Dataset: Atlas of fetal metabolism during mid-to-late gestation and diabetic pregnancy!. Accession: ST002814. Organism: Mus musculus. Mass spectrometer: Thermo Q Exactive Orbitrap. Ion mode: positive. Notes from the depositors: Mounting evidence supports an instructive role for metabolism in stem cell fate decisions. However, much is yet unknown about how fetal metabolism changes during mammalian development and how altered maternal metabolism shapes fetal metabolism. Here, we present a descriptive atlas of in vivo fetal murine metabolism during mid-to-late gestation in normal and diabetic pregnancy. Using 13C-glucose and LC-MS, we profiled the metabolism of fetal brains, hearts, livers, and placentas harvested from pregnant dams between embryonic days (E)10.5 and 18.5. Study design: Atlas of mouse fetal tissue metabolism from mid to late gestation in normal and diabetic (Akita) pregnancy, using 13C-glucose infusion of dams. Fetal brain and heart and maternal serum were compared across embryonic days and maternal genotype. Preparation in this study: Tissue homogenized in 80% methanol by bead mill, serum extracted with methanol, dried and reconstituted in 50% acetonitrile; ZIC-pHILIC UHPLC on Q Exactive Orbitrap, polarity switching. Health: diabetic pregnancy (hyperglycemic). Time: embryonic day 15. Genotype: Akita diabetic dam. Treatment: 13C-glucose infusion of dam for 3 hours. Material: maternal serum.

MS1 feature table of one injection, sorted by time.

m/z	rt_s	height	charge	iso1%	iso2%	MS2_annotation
184.133	121	3.1e6	-	-	-
247.166	121	1.5e6	-	-	-
261.126	121	1.3e6	-	-	-
185.128	121	1.2e6	-	-	-
174.112	121	1.1e6	-	-	-
301.127	121	9.2e5	-	-	-
212.149	121	8.1e5	-	-	-
208.096	121	5.3e5	-	-	-
200.145	124	1.9e6	-	-	-
187.144	124	1.4e6	-	-	-
206.138	124	5.6e5	-	-	-
199.148	124	4.8e5	-	-	-
114.091	127	1.8e6	1	9	-
304.260	127	6.0e5	-	-	-
282.334	127	5.0e5	-	-	-
302.244	127	4.4e5	-	-	-
198.052	133	5.2e6	1	5	-
181.026	133	3.3e6	1	5	-
151.096	133	1.4e6	1	7	-
168.123	133	9.4e5	-	-	-
180.065	133	5.3e5	-	-	-
251.102	133	5.0e5	1	18	-
156.102	133	4.5e5	-	-	-
192.068	133	4.3e5	-	-	-
208.154	139	2.2e6	1	9	-	C9H22NO4+
214.154	142	5.9e5	1	15	-
247.107	145	9.0e5	1	17	-
123.055	154	1.3e7	1	6	-
202.180	154	3.1e6	1	11	-	4-Hydroxy-1-(2-hydroxyethyl)-2,2,6,6-tetramethylpiperidine, C11H23NO2 [M+H]+
153.065	160	6.6e6	1	7	-	C7H8N2O2 [M+H]+
148.042	163	6.8e5	-	-	-	C5H10NO2S+
233.091	170	7.1e5	1	15	-
146.027	173	4.4e5	-	-	-
206.081	198	1.8e6	1	11	-	Indolelactic acid, C11H11NO3 [M+H]+
134.060	210	1.7e6	1	9	-
220.117	210	1.5e6	1	9	-	pantothenic acid, C9H17NO5 [M+H]+
134.027	210	1.0e6	1	4	3
239.138	210	4.3e5	-	-	-
328.138	226	1.0e6	1	23	8
258.169	226	5.4e5	1	16	-
132.065	230	1.2e6	1	6	-	C5H10NO3+
114.066	233	1.6e7	1	4	-
166.073	233	5.2e5	1	7	-
166.086	236	2.8e7	-	-	-	C9H12NO2+
158.117	236	5.3e6	1	8	-
141.065	239	5.6e5	1	8	-	C6H9N2O2+
294.154	242	6.2e6	1	20	8
300.174	242	9.4e5	1	7	-
276.143	242	8.8e5	1	19	7
120.081	245	4.0e6	1	9	-	C8H10N+
167.089	245	3.4e6	1	3	-
377.173	245	4.3e5	1	19	-
137.080	255	2.3e6	1	5	-
154.107	255	7.3e5	1	5	-
88.076	258	1.8e6	1	4	-
104.071	258	1.1e6	-	-	-
214.090	258	6.5e5	1	8	-
171.112	264	1.5e6	1	9	-	C8H15N2O2+
112.051	264	1.4e6	1	5	-
228.097	264	1.2e6	1	11	-
312.110	264	6.6e5	1	24	7
132.118	264	6.2e5	1	7	-
132.084	264	5.8e5	1	7	-
343.188	264	5.5e5	1	13	-
132.143	264	4.7e5	-	-	-
76.076	264	4.1e5	-	-	-
132.102	267	6.1e7	1	7	-
144.101	267	1.5e7	1	7	-
209.091	271	7.7e5	1	11	-
132.118	271	6.2e5	1	7	-
234.076	271	6.1e5	1	9	-
132.061	271	5.8e5	1	8	-
132.141	271	4.6e5	1	8	-
76.076	274	5.3e5	-	-	-
204.046	274	4.2e5	1	9	-
204.122	277	5.5e7	1	10	1	C9H18NO4+
198.087	277	9.2e5	1	9	-	N-Acetylhistidine, C8H11N3O3 [M+H]+
121.072	280	1.4e7	1	6	-
86.097	280	2.0e6	1	6	-
132.086	280	5.8e5	1	7	-
204.091	280	4.7e5	-	-	-
132.119	283	4.6e5	-	-	-
132.142	287	4.8e5	-	-	-
280.138	290	2.6e6	1	18	8	C11H22NO7+
262.128	290	5.3e5	1	17	7	C11H20NO6+
118.086	293	6.7e7	1	0	-
119.089	293	3.7e6	1	2	-
320.180	293	4.5e5	1	20	-
286.158	293	4.2e5	1	5	-
248.148	296	1.3e6	1	11	-	CAR 4:0;O, C11H21NO5 [M+H]+
118.072	296	7.4e5	1	5	-
118.120	296	7.4e5	1	6	-
118.053	296	5.0e5	1	8	-
150.058	299	1.7e7	1	0	5	Methionine, C5H11NO2S [M+H]+
189.086	299	1.5e6	1	12	6	Aceglutamide, C7H12N2O4 [M+H]+
133.031	299	1.3e6	1	6	4
151.061	299	9.3e5	1	7	5
227.078	299	8.1e5	1	11	-
409.185	306	1.3e6	1	23	4
146.060	306	4.4e5	1	7	67
205.097	309	1.6e7	1	12	-	C11H13N2O2+
188.070	309	5.7e6	1	11	1
134.117	309	4.1e6	1	6	-
416.183	309	5.5e5	1	20	-
138.055	312	3.4e6	1	7	3
147.076	315	1.4e6	1	6	-	beta-Ureidoisobutyric acid, C5H10N2O3 [M+H]+
405.141	318	1.9e6	1	16	2
139.050	318	1.6e6	1	7	-
332.145	318	1.2e6	1	11	2
350.102	318	4.5e5	1	12	-
201.052	321	7.0e6	1	5	1
223.033	321	9.8e5	1	6	-
401.096	321	5.2e5	1	11	-
304.114	321	5.1e5	1	11	-
218.078	321	4.0e5	-	-	-
423.078	324	7.4e5	1	10	3
244.092	324	5.4e5	1	10	-
318.130	327	3.2e6	1	10	2
148.096	327	1.8e6	1	6	-	Hydroxyisoleucine, C6H13NO3 [M+H]+
104.071	330	2.4e6	1	4	-
72.081	330	1.5e6	1	5	-
330.130	330	1.2e6	1	12	-
175.071	330	5.7e5	1	9	-
329.173	330	4.5e5	1	12	5
118.101	333	4.7e5	1	6	-
118.086	336	4.7e7	1	0	-
130.086	336	1.1e7	1	8	-	C6H12NO2+
170.092	336	7.7e6	1	8	-	C7H12N3O2+
341.173	336	4.2e5	1	16	-
118.121	339	5.0e5	1	5	-
118.073	339	4.9e5	-	-	-
119.089	343	2.4e6	1	2	-
115.050	349	8.8e5	1	10	9
70.066	349	6.4e5	-	-	-
116.103	349	4.3e5	-	-	-
116.065	349	4.3e5	-	-	-
116.057	352	1.1e6	1	7	-
116.037	352	1.1e6	1	7	-
116.071	355	1.1e8	1	0	1
117.074	355	7.1e6	1	12	-
231.133	355	1.8e6	1	12	-	C10H19N2O4+
189.123	355	1.5e6	1	9	-
327.157	355	1.1e6	1	12	5
116.083	358	1.2e6	1	7	73
116.074	358	1.0e6	1	4	46
116.075	358	8.5e5	1	5	55
116.104	358	8.1e5	1	7	-
116.066	358	6.1e5	-	-	-
970.475	358	5.8e5	-	-	-
165.054	358	5.1e5	1	10	-
248.123	361	1.9e6	1	11	2
116.037	361	1.1e6	1	7	-
116.086	361	8.8e5	1	10	-
970.698	361	4.2e5	-	-	-
116.058	365	7.5e5	-	-	-
136.075	365	6.6e5	1	8	-	C8H10NO+
970.587	365	6.3e5	1	10	10
970.364	365	5.2e5	1	10	-
162.112	368	3.3e7	-	-	-	C7H16NO3+
133.060	368	1.1e7	1	5	1
182.081	368	9.3e6	1	9	-	Tyrosine, C9H11NO3 [M+H]+
115.050	368	3.0e6	-	-	-
155.042	368	7.2e5	1	4	-
146.081	368	6.2e5	1	7	-
165.054	368	6.1e5	1	8	-
162.090	371	4.9e5	1	8	9
122.081	374	2.4e6	1	4	-
166.053	374	1.7e6	1	7	5
162.166	374	4.4e5	1	7	-
162.112	377	5.6e7	1	8	1	C7H16NO3+
160.133	377	3.9e7	1	9	1
234.076	377	6.7e5	1	8	5
146.117	380	9.6e5	1	7	-	C7H16NO2+
203.138	380	6.9e5	1	9	-
175.107	384	6.2e6	1	7	1
197.089	384	4.2e5	1	7	-
104.071	390	3.0e6	1	4	-	C4H10NO2+
259.092	400	1.5e6	1	17	6	C10H15N2O6+
241.129	403	1.2e6	1	11	-
168.076	403	8.9e5	1	12	-
284.133	403	8.4e5	1	11	32
205.068	403	4.0e5	1	11	-
264.107	406	9.6e5	1	19	7
282.117	409	2.5e7	1	18	8	C10H20NO8+
288.137	409	4.2e6	1	6	2
163.060	409	2.8e6	1	11	3
159.051	409	2.7e6	1	4	-
183.086	409	1.7e6	1	10	-
285.127	409	1.3e6	1	21	30
302.070	409	6.4e5	-	-	-
192.065	409	5.8e5	1	12	-
239.138	409	5.1e5	1	13	-
200.112	409	4.5e5	-	-	-
198.097	412	4.1e7	1	12	4
212.094	412	3.3e7	1	8	5	C7H18NO4S+
252.107	412	1.2e7	1	20	11	C9H18NO7+
180.086	412	4.8e6	1	13	5
249.107	412	3.6e6	1	10	1	C9H17N2O6+
304.099	412	2.8e6	1	17	7	C10H19NNaO8+
204.117	412	2.6e6	1	6	-
